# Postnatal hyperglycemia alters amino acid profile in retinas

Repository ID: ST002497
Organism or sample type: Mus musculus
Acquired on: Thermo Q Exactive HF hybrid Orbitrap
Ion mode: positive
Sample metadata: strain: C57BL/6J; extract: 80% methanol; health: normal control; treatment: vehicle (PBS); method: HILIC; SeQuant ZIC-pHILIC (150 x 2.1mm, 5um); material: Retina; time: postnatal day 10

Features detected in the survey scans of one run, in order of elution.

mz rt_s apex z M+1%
129.066 668 1.1e6 - -
90.040 668 2.6e5 - -
94.063 669 1.4e6 - -
215.069 669 4.8e5 - -
90.092 669 3.4e5 - -
164.084 669 2.7e5 - -
156.076 671 2.5e7 1 4
132.050 671 4.5e6 - -
217.129 671 1.8e6 1 9
230.095 671 9.7e5 - -
102.128 671 3.1e5 - -
261.144 671 2.9e5 - -
165.088 672 7.6e6 - -
132.049 672 4.5e6 - -
110.072 672 2.2e6 - -
125.996 672 7.7e5 - -
118.079 672 4.8e5 - -
147.043 673 8.7e5 - -
147.108 675 1.9e6 1 6
144.982 675 1.2e6 - -
190.071 675 4.9e5 - -
126.047 676 1.5e6 - -
148.004 676 1.0e6 - -
130.076 676 7.7e5 - -
120.066 678 1.2e6 - -
229.118 678 9.8e5 1 11
251.036 680 1.9e7 1 3
143.048 680 8.1e6 1 2
167.048 680 7.7e6 - -
110.027 680 4.9e6 1 2
127.025 680 3.1e6 - -
147.044 680 2.5e6 - -
376.051 680 2.5e6 - -
501.066 680 1.0e6 - -
127.021 680 9.2e5 - -
518.092 680 6.3e5 1 10
108.012 680 4.6e5 - -
235.041 680 4.1e5 - -
378.046 680 3.4e5 - -
126.022 681 1.6e8 1 0
146.092 683 4.4e6 - -
126.048 683 1.2e6 - -
130.023 683 1.2e6 - -
127.019 683 3.8e5 - -
160.108 683 2.9e5 - -
308.090 684 1.5e7 1 9
253.032 684 1.3e6 1 4
393.077 684 5.8e5 - -
626.081 684 5.7e5 1 18
522.120 684 5.0e5 1 16
189.123 684 4.0e5 - -
147.076 685 3.2e8 1 6
130.050 685 1.3e8 1 6
126.048 685 1.6e6 - -
272.090 685 4.2e5 - -
433.105 685 4.0e5 - -
84.045 687 2.0e7 1 4
171.076 687 7.3e6 1 5
101.071 687 2.6e6 1 3
148.073 688 2.1e6 1 7
293.145 688 3.5e5 1 16
147.108 689 2.5e6 - -
130.077 689 1.1e6 - -
131.047 689 3.9e5 - -
147.173 691 4.6e5 - -
147.109 692 1.9e6 - -
273.074 693 6.1e5 1 10
169.058 693 3.7e5 - -
184.117 695 1.1e6 - -
148.027 695 6.7e5 1 9
288.074 695 3.8e5 1 13
102.055 696 3.2e6 1 3
148.094 696 7.8e5 - -
148.060 698 9.9e7 1 6
133.061 698 3.4e6 1 3
154.074 698 3.0e6 - -
90.055 698 1.2e6 - -
184.208 698 5.1e5 - -
149.057 698 2.9e5 - -
176.103 700 2.9e6 - -
331.069 700 4.7e5 - -
176.055 701 5.6e6 1 5
184.027 701 3.8e6 - -
184.116 701 1.2e6 - -
158.045 701 8.2e5 - -
309.087 701 3.0e5 - -
184.118 702 4.5e6 1 5
381.103 702 2.8e5 - -
262.050 704 5.0e6 1 5
104.090 704 1.3e6 1 5
353.108 704 4.1e5 - -
166.026 704 2.8e5 - -
184.073 705 5.2e8 1 6
125.000 705 1.5e6 - -
104.052 705 1.4e6 1 5
185.070 705 1.3e6 1 9
86.097 705 1.3e6 1 8
297.588 705 3.6e5 - -
367.139 707 3.4e7 1 9
104.071 708 1.2e8 1 0
86.061 708 2.1e7 1 4
87.045 708 2.1e7 1 4
105.074 708 5.5e6 1 1
184.028 708 4.6e6 1 6
69.034 708 1.4e6 - -
427.106 708 1.4e6 1 14
389.121 708 1.0e6 1 10
128.071 708 7.1e5 1 6
550.205 708 4.9e5 1 18
395.161 708 3.6e5 - -
80.050 708 3.0e5 - -
206.055 709 3.2e6 - -
184.119 711 3.2e6 - -
104.090 713 9.7e5 - -
315.158 713 3.3e5 - -
410.179 713 2.9e5 - -
162.076 716 1.9e6 1 5
152.049 716 6.9e5 - -
168.044 716 3.9e5 - -
134.045 718 1.5e7 1 3
139.055 718 1.2e6 - -
227.113 719 5.2e6 1 8
98.985 719 5.4e5 - -
399.129 719 4.4e5 1 13
76.040 720 1.2e7 1 2
156.077 720 7.4e6 1 5
88.040 720 1.1e6 1 3
173.021 720 1.1e6 - -
110.072 720 8.1e5 1 4
79.044 720 5.5e5 - -
266.123 720 2.6e5 - -
212.095 722 7.4e6 - -
428.036 722 2.9e6 1 10
118.061 722 2.4e6 1 3
165.088 722 2.2e6 - -
83.061 722 1.9e6 - -
238.045 722 7.0e5 - -
216.063 724 6.1e6 1 4
184.119 725 6.1e5 - -
184.029 725 3.9e5 - -
106.050 728 9.1e6 1 3
110.057 728 2.1e6 - -
102.128 728 2.7e5 - -
325.043 729 2.7e6 1 8
192.032 729 2.3e6 1 4
74.097 729 1.5e6 - -
196.039 729 8.8e5 1 3
342.069 729 4.9e5 1 11
245.113 729 4.5e5 1 12
276.118 731 6.6e6 1 9
176.103 734 1.4e7 1 6
159.076 734 4.2e6 1 5
212.043 734 1.4e6 - -
205.082 734 1.3e6 1 6
489.114 734 8.7e5 1 13
608.089 734 6.6e5 1 16
245.061 734 3.9e5 2 16
347.025 734 3.7e5 1 10
113.071 734 3.4e5 - -
204.086 734 2.8e5 - -
625.116 734 2.8e5 1 18
198.085 740 4.2e5 1 4
399.144 741 5.4e6 1 15
157.080 741 3.3e5 - -
231.097 750 5.5e5 1 7
349.054 750 4.8e5 1 10
128.954 750 3.8e5 - -
139.018 751 3.0e5 1 4
234.077 751 2.6e5 1 6
185.990 757 4.3e5 - -
164.008 759 1.6e6 1 1
305.027 761 6.5e5 1 4
175.082 762 1.1e6 1 3
277.096 762 6.2e5 1 8
283.045 764 2.4e6 1 4
424.064 764 5.9e5 1 5
220.003 764 3.9e5 - -
213.098 765 4.0e5 - -
142.026 766 1.4e7 1 0
308.091 768 1.1e6 - -
112.051 769 3.3e5 1 3
324.059 771 1.4e6 1 8
437.134 779 5.5e5 1 15
447.068 793 6.0e5 1 11
508.003 794 3.4e5 1 10
584.089 804 1.0e6 1 14
422.036 804 6.1e5 1 9
405.009 804 4.5e5 1 9
198.097 805 3.6e5 1 5
203.052 807 1.1e6 1 5
244.079 807 3.5e5 1 8
223.074 810 1.1e6 1 5
364.065 816 6.8e6 1 10
152.057 816 7.0e5 1 4
386.047 819 9.6e5 1 9
291.129 821 1.8e6 1 9
278.063 829 5.0e5 1 6
283.018 829 4.7e5 1 6
305.097 831 5.3e6 1 12
350.155 831 3.1e6 1 14
